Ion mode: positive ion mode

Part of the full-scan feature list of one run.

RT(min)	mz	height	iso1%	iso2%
0.08	186.955	2.9e1	-	-
0.13	117.933	1.5e1	-	-
0.15	130.967	4.6e1	-	-
0.15	145.930	3.0e1	-	-
0.18	258.880	1.5e1	-	-
0.19	113.963	4.8e1	-	-
0.20	143.954	1.8e1	-	-
0.26	117.934	2.2e1	-	-
0.26	139.963	1.2e1	-	-
0.27	158.961	7.6e1	-	-
0.29	186.952	2.8e1	-	-
0.30	128.950	3.5e1	11	-
0.33	143.959	2.0e1	-	-
0.35	135.947	1.6e1	-	-
0.37	117.937	2.4e1	-	-
0.37	142.965	1.0e1	-	-
0.38	143.955	2.4e1	-	-
0.39	107.951	1.1e1	-	-
0.40	118.939	1.1e1	-	-
0.40	139.965	1.1e1	-	-
0.41	158.000	1.0e1	-	-
0.42	113.965	4.2e1	-	-
0.43	117.933	2.9e1	-	-
0.45	112.955	1.1e1	-	-
0.46	128.951	4.1e1	-	-
0.49	145.931	2.8e1	-	-
0.54	114.966	1.4e1	-	-
0.56	117.936	1.6e1	-	-
0.57	113.963	3.9e1	-	-
0.60	145.934	2.6e1	16	-
0.65	135.943	1.1e1	-	-
0.68	146.166	4.3e1	-	-
0.70	105.003	3.1e1	-	-
0.71	674.799	6.4e1	-	-
0.71	301.897	4.8e1	-	-
0.71	727.845	3.2e1	-	-
0.71	116.984	3.2e1	-	-
0.71	110.315	3.1e1	-	-
0.71	872.800	2.9e1	-	-
0.71	898.778	2.3e1	-	-
0.71	725.853	2.0e1	-	-
0.71	329.890	1.9e1	-	-
0.71	105.964	1.5e1	-	-
0.72	215.914	7.5e1	-	-
0.72	555.847	7.2e1	-	-
0.72	524.901	6.7e1	-	-
0.72	412.915	6.7e1	-	-
0.72	327.894	6.2e1	-	-
0.72	612.879	5.8e1	-	-
0.72	481.852	5.3e1	-	-
0.72	613.858	5.2e1	-	-
0.72	330.852	4.6e1	-	-
0.72	452.902	4.1e1	-	-
0.72	754.861	3.4e1	-	-
0.72	115.985	3.2e1	-	-
0.72	242.001	3.2e1	-	-
0.72	132.996	2.9e1	-	-
0.72	265.932	2.9e1	-	-
0.72	683.812	2.6e1	-	-
0.72	816.757	2.1e1	-	-
0.72	840.823	1.8e1	-	-
0.72	897.790	1.7e1	-	-
0.72	597.831	1.6e1	-	-
0.72	957.769	1.4e1	-	-
0.72	338.921	1.4e1	-	-
0.73	270.945	7.4e1	-	-
0.73	244.867	7.1e1	-	-
0.73	556.854	6.0e1	-	-
0.73	256.941	5.8e1	-	-
0.73	443.873	5.2e1	-	-
0.73	525.894	5.1e1	-	-
0.73	300.902	4.9e1	-	-
0.73	528.886	4.7e1	-	-
0.73	100.025	4.7e1	-	-
0.73	123.042	3.0e1	-	-
0.73	153.032	2.7e1	-	-
0.73	930.752	1.0e1	-	-
0.74	411.921	6.0e1	-	-
0.74	296.943	5.6e1	-	-
0.74	101.023	1.1e1	-	-
0.79	1346.292	3.8e1	-	-
0.84	134.043	6.4e1	-	-
0.84	336.947	4.6e1	-	-
0.84	187.029	3.8e1	-	-
0.84	116.036	2.5e1	-	-
0.85	105.111	7.3e1	-	-
0.85	120.065	6.3e1	-	-
0.85	223.972	5.0e1	-	-
0.86	177.061	2.3e1	-	-
0.88	502.823	2.7e1	-	-
0.88	242.963	1.3e1	-	-
0.89	513.120	2.5e1	-	-
0.92	149.068	3.2e1	-	-
0.93	1189.412	4.4e1	-	-
0.94	217.126	5.7e1	-	-
0.94	364.065	4.9e1	-	-
0.94	1579.980	4.7e1	-	-
0.94	115.040	3.7e1	-	-
0.94	189.037	3.6e1	-	-
0.94	102.056	2.7e1	-	-
